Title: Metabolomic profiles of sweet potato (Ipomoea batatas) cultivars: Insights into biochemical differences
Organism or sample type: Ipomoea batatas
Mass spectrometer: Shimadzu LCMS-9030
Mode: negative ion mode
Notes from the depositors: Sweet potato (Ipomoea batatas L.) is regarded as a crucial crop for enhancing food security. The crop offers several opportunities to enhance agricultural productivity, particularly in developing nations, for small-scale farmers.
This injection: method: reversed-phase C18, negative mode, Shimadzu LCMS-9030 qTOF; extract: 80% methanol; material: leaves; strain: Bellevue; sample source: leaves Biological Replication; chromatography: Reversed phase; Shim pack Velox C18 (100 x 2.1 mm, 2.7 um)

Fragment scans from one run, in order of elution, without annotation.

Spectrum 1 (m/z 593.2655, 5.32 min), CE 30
[
121.028 ... 91
209.041 ... 121
225.009 ... 105
593.265 ... 999
]

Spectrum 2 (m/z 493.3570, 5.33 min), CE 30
[
249.186 ... 285
275.167 ... 97
281.213 ... 93
293.176 ... 999
307.192 ... 55
325.202 ... 342
]

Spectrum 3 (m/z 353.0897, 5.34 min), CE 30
[
191.056 ... 999
]

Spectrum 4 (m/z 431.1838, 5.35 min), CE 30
[
404.948 ... 999
]

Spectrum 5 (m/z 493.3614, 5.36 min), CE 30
[
249.186 ... 355
275.166 ... 107
281.212 ... 107
293.176 ... 999
307.192 ... 45
325.202 ... 353
]

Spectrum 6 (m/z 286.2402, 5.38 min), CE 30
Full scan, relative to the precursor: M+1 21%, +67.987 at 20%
[
105.141 ... 999
]

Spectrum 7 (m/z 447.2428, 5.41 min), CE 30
[
135.045 ... 236
161.024 ... 999
279.236 ... 229
]

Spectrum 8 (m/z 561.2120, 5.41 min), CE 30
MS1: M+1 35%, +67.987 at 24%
[
293.177 ... 687
325.204 ... 999
493.226 ... 323
]

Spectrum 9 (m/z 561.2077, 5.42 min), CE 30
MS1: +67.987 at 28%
[
293.178 ... 357
325.202 ... 999
493.222 ... 281
]

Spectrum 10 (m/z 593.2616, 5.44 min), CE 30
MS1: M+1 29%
[
164.987 ... 58
225.008 ... 119
593.265 ... 999
]

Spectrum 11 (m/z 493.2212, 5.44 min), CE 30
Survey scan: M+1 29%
[
167.011 ... 67
249.186 ... 351
275.166 ... 120
281.212 ... 78
293.176 ... 999
307.192 ... 72
325.203 ... 322
]

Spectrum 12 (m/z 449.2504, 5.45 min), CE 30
[
161.023 ... 999
287.216 ... 315
]

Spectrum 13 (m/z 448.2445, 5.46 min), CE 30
[
135.045 ... 190
161.025 ... 999
162.028 ... 348
286.211 ... 256
430.235 ... 150
]

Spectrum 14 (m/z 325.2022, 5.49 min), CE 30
[
206.602 ... 999
]

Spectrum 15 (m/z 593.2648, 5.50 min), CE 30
[
588.440 ... 97
593.266 ... 999
]

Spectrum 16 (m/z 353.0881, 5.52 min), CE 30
[
191.057 ... 999
]

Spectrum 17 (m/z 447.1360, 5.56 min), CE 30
[
133.028 ... 105
149.002 ... 165
161.024 ... 694
285.207 ... 160
447.134 ... 999
]

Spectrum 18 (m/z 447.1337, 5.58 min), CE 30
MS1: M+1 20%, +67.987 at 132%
[
135.045 ... 52
149.001 ... 49
161.023 ... 222
179.010 ... 64
353.421 ... 36
354.068 ... 45
447.135 ... 999
]

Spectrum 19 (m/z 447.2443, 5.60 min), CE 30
[
148.999 ... 999
161.025 ... 958
179.011 ... 884
]

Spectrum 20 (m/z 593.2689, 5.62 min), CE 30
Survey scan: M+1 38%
[
225.007 ... 173
593.266 ... 999
]

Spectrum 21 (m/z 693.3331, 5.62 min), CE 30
[
269.236 ... 199
397.138 ... 999
468.763 ... 237
]

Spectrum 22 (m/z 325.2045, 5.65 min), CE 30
[
305.583 ... 999
]

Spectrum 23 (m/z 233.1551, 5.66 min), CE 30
[
233.156 ... 999
]

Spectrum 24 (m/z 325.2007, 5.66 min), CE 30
[
183.014 ... 999
]

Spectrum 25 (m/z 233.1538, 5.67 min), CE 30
[
233.156 ... 999
]

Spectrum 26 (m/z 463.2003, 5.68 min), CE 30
[
177.041 ... 970
256.998 ... 756
463.199 ... 999
]

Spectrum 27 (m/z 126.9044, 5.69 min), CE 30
[
126.904 ... 999
]

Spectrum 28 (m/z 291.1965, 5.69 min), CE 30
[
217.708 ... 999
]

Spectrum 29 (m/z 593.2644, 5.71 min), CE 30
[
593.263 ... 999
]

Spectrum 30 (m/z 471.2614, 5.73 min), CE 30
[
124.556 ... 999
]

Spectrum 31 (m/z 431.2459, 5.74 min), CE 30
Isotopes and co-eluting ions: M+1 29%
[
145.030 ... 999
]

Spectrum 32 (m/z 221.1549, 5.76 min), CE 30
[
205.123 ... 999
]

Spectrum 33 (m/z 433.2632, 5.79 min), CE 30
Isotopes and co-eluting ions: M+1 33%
[
145.030 ... 999
163.039 ... 441
287.224 ... 315
]

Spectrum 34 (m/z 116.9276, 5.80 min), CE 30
[
100.926 ... 999
]

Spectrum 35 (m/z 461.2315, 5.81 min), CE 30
[
141.481 ... 999
]

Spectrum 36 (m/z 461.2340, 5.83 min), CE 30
[
275.202 ... 487
293.212 ... 999
]

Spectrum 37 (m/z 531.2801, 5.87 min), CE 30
[
211.654 ... 282
249.185 ... 999
]

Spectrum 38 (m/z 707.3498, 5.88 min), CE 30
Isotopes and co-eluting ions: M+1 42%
[
125.025 ... 182
235.086 ... 177
263.201 ... 549
397.135 ... 999
415.149 ... 275
]

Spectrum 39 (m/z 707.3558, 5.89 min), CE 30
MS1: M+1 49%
[
263.203 ... 506
397.135 ... 999
415.148 ... 665
]

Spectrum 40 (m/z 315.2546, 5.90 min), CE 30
[
171.105 ... 999
201.113 ... 976
]

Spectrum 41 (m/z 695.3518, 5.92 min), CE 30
[
179.055 ... 449
397.135 ... 999
]

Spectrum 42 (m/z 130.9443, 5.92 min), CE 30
[
100.932 ... 999
]

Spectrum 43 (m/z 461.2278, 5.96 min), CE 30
[
293.215 ... 999
]

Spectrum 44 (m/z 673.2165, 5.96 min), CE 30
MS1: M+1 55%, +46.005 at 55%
[
538.773 ... 200
673.220 ... 999
]

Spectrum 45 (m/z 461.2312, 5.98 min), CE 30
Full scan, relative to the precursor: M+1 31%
[
151.947 ... 250
293.210 ... 999
]

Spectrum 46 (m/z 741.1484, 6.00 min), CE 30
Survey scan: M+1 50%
[
121.028 ... 207
165.018 ... 999
741.145 ... 208
]

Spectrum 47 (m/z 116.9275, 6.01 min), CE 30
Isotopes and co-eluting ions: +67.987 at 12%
[
100.924 ... 999
]

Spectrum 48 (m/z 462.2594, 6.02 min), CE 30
[
462.254 ... 999
]

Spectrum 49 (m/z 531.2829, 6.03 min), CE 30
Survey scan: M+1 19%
[
161.046 ... 393
249.187 ... 999
]

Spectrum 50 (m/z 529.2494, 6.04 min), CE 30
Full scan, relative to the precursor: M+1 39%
[
461.254 ... 999
]

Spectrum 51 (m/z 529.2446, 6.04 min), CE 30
[
175.041 ... 88
429.233 ... 218
461.255 ... 999
]

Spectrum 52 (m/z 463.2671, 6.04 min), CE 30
[
135.043 ... 255
179.036 ... 327
431.240 ... 552
463.269 ... 999
]

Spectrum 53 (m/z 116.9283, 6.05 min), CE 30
[
100.925 ... 999
]

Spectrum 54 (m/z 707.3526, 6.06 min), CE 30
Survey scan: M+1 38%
[
263.202 ... 638
397.135 ... 999
]

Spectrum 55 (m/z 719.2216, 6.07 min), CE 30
[
235.083 ... 171
275.200 ... 957
328.870 ... 55
397.135 ... 999
415.147 ... 642
511.166 ... 115
527.005 ... 92
614.203 ... 555
673.219 ... 238
]

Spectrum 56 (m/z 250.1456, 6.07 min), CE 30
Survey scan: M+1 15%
[
250.143 ... 999
]

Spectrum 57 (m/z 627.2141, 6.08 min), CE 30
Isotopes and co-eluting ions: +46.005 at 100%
[
551.191 ... 800
627.214 ... 999
]

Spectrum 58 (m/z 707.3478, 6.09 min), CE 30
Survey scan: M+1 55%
[
235.081 ... 517
263.202 ... 723
397.136 ... 999
415.146 ... 746
]

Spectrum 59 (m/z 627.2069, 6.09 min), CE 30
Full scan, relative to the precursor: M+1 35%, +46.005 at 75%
[
551.194 ... 999
627.212 ... 902
]

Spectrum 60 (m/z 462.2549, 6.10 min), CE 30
[
135.044 ... 842
136.048 ... 710
162.027 ... 314
430.230 ... 478
462.260 ... 999
]

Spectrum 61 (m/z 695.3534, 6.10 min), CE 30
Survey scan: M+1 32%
[
397.136 ... 999
415.145 ... 353
]

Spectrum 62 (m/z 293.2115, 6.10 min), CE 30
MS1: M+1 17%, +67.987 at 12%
[
236.006 ... 999
]

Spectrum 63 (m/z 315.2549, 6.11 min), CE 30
[
315.254 ... 999
]

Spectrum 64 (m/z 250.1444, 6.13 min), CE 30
[
250.144 ... 999
]

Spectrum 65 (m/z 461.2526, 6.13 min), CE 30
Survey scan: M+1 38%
[
134.037 ... 564
135.048 ... 179
161.023 ... 983
179.035 ... 432
193.049 ... 459
293.213 ... 833
461.258 ... 999
]

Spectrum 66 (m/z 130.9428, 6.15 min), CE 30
[
100.933 ... 999
]

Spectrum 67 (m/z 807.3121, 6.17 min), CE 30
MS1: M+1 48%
[
100.933 ... 989
130.944 ... 999
]

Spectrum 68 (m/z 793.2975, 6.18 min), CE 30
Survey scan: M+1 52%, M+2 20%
[
116.928 ... 999
]

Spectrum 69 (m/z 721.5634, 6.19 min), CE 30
[
101.024 ... 47
119.034 ... 48
125.024 ... 54
161.045 ... 46
179.056 ... 56
235.083 ... 126
277.217 ... 587
305.087 ... 45
397.136 ... 999
415.146 ... 439
]

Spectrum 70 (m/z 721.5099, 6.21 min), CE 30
[
101.024 ... 42
125.024 ... 43
161.045 ... 48
179.056 ... 48
235.082 ... 114
277.217 ... 511
397.136 ... 999
415.147 ... 402
]

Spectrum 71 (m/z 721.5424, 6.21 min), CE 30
[
101.024 ... 46
119.035 ... 46
125.024 ... 43
161.045 ... 47
179.056 ... 48
235.082 ... 125
277.217 ... 579
305.088 ... 40
397.136 ... 999
415.146 ... 400
]

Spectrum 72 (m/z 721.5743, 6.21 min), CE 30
[
101.024 ... 46
119.035 ... 45
125.024 ... 44
161.045 ... 50
179.056 ... 56
235.082 ... 120
277.217 ... 597
305.088 ... 43
397.136 ... 999
415.146 ... 406
]

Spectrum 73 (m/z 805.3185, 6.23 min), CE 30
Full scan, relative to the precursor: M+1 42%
[
128.950 ... 999
397.139 ... 123
]

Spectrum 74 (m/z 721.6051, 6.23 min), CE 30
[
101.024 ... 51
113.024 ... 45
119.034 ... 46
125.024 ... 48
161.045 ... 55
179.056 ... 57
235.083 ... 134
277.217 ... 601
397.136 ... 999
415.146 ... 402
]

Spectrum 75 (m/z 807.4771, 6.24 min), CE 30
[
100.933 ... 640
130.944 ... 999
]

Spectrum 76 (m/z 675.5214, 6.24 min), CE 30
[
101.024 ... 69
113.023 ... 68
119.034 ... 57
161.046 ... 70
179.057 ... 83
235.082 ... 202
277.218 ... 999
277.316 ... 56
397.136 ... 640
415.146 ... 325
]

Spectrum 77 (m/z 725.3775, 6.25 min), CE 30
[
278.221 ... 825
279.223 ... 600
356.964 ... 478
398.141 ... 835
399.138 ... 999
400.140 ... 705
401.147 ... 463
417.155 ... 436
418.150 ... 401
]

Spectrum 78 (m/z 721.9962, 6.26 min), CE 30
[
125.024 ... 68
161.045 ... 67
179.056 ... 97
235.083 ... 165
277.218 ... 429
278.221 ... 480
397.136 ... 999
398.139 ... 799
415.146 ... 411
416.150 ... 313
]

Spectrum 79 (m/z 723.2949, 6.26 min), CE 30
[
235.083 ... 152
277.217 ... 521
278.221 ... 406
279.223 ... 327
397.136 ... 677
398.139 ... 858
399.140 ... 999
415.146 ... 237
416.150 ... 382
417.151 ... 498
]

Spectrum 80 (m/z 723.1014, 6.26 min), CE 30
[
235.083 ... 180
277.217 ... 499
278.221 ... 394
279.224 ... 313
397.136 ... 728
398.139 ... 999
399.141 ... 926
415.147 ... 264
416.149 ... 370
417.152 ... 475
]

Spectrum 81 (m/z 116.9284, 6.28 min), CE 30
[
100.928 ... 999
]

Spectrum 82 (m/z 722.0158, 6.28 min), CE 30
[
125.024 ... 56
161.045 ... 53
179.056 ... 75
235.082 ... 127
277.218 ... 402
278.221 ... 436
397.136 ... 999
398.139 ... 739
415.146 ... 377
416.150 ... 313
]

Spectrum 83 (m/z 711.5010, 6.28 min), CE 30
[
235.082 ... 69
277.217 ... 440
397.136 ... 999
415.146 ... 421
675.362 ... 82
]

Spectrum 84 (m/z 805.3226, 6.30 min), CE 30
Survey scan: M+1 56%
[
128.949 ... 999
]

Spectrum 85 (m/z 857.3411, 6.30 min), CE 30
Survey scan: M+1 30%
[
112.985 ... 999
180.972 ... 579
397.141 ... 257
]

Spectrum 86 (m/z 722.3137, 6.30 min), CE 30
[
101.024 ... 61
161.045 ... 61
179.056 ... 78
235.082 ... 164
277.218 ... 424
278.221 ... 459
397.136 ... 999
398.139 ... 837
415.146 ... 426
416.150 ... 322
]

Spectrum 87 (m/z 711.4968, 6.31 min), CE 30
[
277.217 ... 427
397.136 ... 999
415.146 ... 431
]

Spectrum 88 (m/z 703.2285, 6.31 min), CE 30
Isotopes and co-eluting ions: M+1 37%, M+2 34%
[
570.171 ... 176
599.218 ... 212
657.219 ... 319
703.227 ... 999
]

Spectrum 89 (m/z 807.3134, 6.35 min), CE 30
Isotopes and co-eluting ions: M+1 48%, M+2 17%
[
100.933 ... 504
130.944 ... 999
]

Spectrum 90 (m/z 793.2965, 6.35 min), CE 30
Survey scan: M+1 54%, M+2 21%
[
116.928 ... 999
116.995 ... 46
]

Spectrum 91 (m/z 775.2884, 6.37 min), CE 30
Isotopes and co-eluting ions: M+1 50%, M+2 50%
[
116.928 ... 222
244.973 ... 196
371.011 ... 263
441.176 ... 142
649.235 ... 203
739.265 ... 261
775.285 ... 999
]

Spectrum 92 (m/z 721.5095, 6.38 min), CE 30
[
119.035 ... 40
125.024 ... 41
161.045 ... 45
179.056 ... 53
235.082 ... 120
277.217 ... 525
397.136 ... 999
415.146 ... 395
]

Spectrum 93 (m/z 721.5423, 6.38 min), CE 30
[
101.024 ... 48
119.035 ... 46
125.024 ... 50
161.045 ... 51
179.056 ... 56
235.082 ... 121
277.217 ... 545
397.136 ... 999
415.147 ... 403
]

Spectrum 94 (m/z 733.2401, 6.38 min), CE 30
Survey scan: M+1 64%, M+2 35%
[
586.172 ... 100
601.197 ... 61
614.204 ... 999
659.212 ... 74
687.239 ... 145
688.241 ... 67
689.248 ... 154
733.239 ... 821
]

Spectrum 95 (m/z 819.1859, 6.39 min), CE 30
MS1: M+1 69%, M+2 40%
[
100.933 ... 518
130.943 ... 999
569.169 ... 81
757.143 ... 94
]

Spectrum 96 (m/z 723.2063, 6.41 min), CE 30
[
235.082 ... 135
277.218 ... 504
278.221 ... 416
279.225 ... 251
397.135 ... 723
398.139 ... 882
399.141 ... 999
415.146 ... 293
416.150 ... 351
417.152 ... 400
]

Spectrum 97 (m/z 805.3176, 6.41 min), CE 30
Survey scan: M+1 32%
[
116.928 ... 385
128.949 ... 999
253.781 ... 50
]

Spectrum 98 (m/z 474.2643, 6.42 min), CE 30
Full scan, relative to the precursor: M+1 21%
[
277.217 ... 999
]

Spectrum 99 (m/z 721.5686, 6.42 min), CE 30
[
101.024 ... 46
119.035 ... 41
125.024 ... 45
143.035 ... 50
161.045 ... 45
179.056 ... 54
235.083 ... 124
277.217 ... 581
397.136 ... 999
415.146 ... 418
]

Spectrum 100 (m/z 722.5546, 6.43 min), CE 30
[
125.024 ... 81
179.056 ... 101
235.083 ... 146
236.086 ... 71
277.217 ... 493
278.221 ... 501
397.136 ... 999
398.139 ... 794
415.147 ... 390
416.150 ... 347
]
